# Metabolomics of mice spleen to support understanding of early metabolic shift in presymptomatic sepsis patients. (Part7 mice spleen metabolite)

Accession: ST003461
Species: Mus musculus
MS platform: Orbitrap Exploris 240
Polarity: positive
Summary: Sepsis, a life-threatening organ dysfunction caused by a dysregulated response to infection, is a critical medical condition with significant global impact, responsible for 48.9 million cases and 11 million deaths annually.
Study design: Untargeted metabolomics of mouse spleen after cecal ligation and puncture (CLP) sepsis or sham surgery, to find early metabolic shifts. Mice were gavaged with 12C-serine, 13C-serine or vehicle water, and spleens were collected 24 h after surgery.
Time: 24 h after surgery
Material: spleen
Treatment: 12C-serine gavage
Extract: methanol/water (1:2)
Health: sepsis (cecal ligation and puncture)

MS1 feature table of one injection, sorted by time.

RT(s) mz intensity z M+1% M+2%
320 430.277 6.2e5 1 23 -
320 603.526 5.2e5 - - -
320 451.266 4.9e5 - - -
320 539.326 4.6e5 3 103 -
320 713.619 4.6e5 - - -
320 397.220 4.4e5 - - -
320 713.820 4.3e5 - - -
320 193.132 3.9e5 - - -
320 345.250 3.9e5 - - -
320 501.267 3.7e5 - - -
320 713.418 3.4e5 - - -
320 462.785 3.2e5 2 64 -
320 594.851 3.0e5 3 67 -
320 544.333 3.0e5 - - -
320 347.193 3.0e5 - - -
320 714.021 2.9e5 - - -
320 892.023 2.6e5 - - -
321 776.462 1.1e6 2 80 -
321 350.219 1.1e6 1 22 -
321 363.753 1.0e6 2 38 -
321 311.124 8.6e5 - - -
321 373.256 7.7e5 - - -
321 595.019 7.4e5 - - -
321 389.251 6.2e5 - - -
321 130.086 6.1e5 - - -
321 293.113 5.9e5 - - -
321 235.658 5.8e5 - - -
321 470.309 3.8e5 - - -
321 385.256 3.5e5 1 22 -
321 389.203 3.2e5 - - -
321 455.587 3.2e5 - - -
321 595.353 3.0e5 - - -
321 446.016 2.5e5 - - -
322 279.134 1.7e6 - - -
322 316.127 1.4e6 - - -
322 267.643 1.3e6 2 27 -
322 572.324 1.1e6 3 87 -
322 534.278 1.1e6 - - -
322 391.712 1.1e6 2 35 -
322 294.689 9.0e5 - - -
322 291.119 8.4e5 - - -
322 373.281 7.4e5 - - -
322 429.495 6.0e5 - - -
322 429.745 4.9e5 - - -
322 162.076 4.7e5 - - -
322 594.685 4.0e5 2 51 -
322 343.198 3.0e5 - - -
322 588.372 2.8e5 - - -
322 389.237 2.7e5 - - -
322 276.181 1.1e6 - - -
322 499.239 9.8e5 1 28 -
322 290.171 8.5e5 - - -
322 565.761 7.5e5 2 46 -
322 584.801 7.3e5 2 70 -
322 531.176 3.6e5 - - -
322 266.092 3.6e5 - - -
322 692.216 3.1e5 - - -
322 275.125 3.1e5 - - -
322 227.103 2.5e5 - - -
323 331.234 1.9e6 - - -
323 442.277 1.6e6 1 19 -
323 402.271 3.8e5 - - -
323 734.030 3.6e5 - - -
323 271.182 3.1e5 - - -
323 290.086 2.8e5 - - -
323 692.418 2.6e5 - - -
324 490.786 1.6e6 2 47 -
324 366.214 1.4e6 1 17 -
324 517.262 6.7e5 - - -
324 459.256 5.6e5 - - -
324 733.829 3.8e5 - - -
324 150.055 3.0e5 - - -
324 734.231 2.8e5 - - -
324 411.225 2.4e6 2 48 -
324 359.265 1.3e6 - - -
324 455.262 6.9e5 2 45 -
324 683.876 5.2e5 2 76 -
324 359.241 5.0e5 - - -
324 456.252 3.2e5 3 69 -
325 278.117 1.6e6 - - -
325 485.359 1.2e6 1 29 -
325 336.711 7.7e5 - - -
325 599.328 3.0e5 - - -
325 407.229 2.7e5 - - -
325 483.743 2.6e5 - - -
326 282.142 1.8e6 - - -
326 345.250 9.5e5 - - -
326 706.623 9.4e5 - - -
326 706.423 7.8e5 - - -
326 225.087 6.3e5 - - -
326 326.146 5.7e5 - - -
326 161.092 5.0e5 - - -
326 144.066 4.7e5 - - -
326 696.213 4.0e5 - - -
326 431.712 3.2e5 2 41 -
326 343.198 3.0e5 - - -
326 494.700 2.8e5 - - -
326 707.025 2.6e5 - - -
326 290.117 2.6e5 - - -
326 462.756 2.3e6 2 46 -
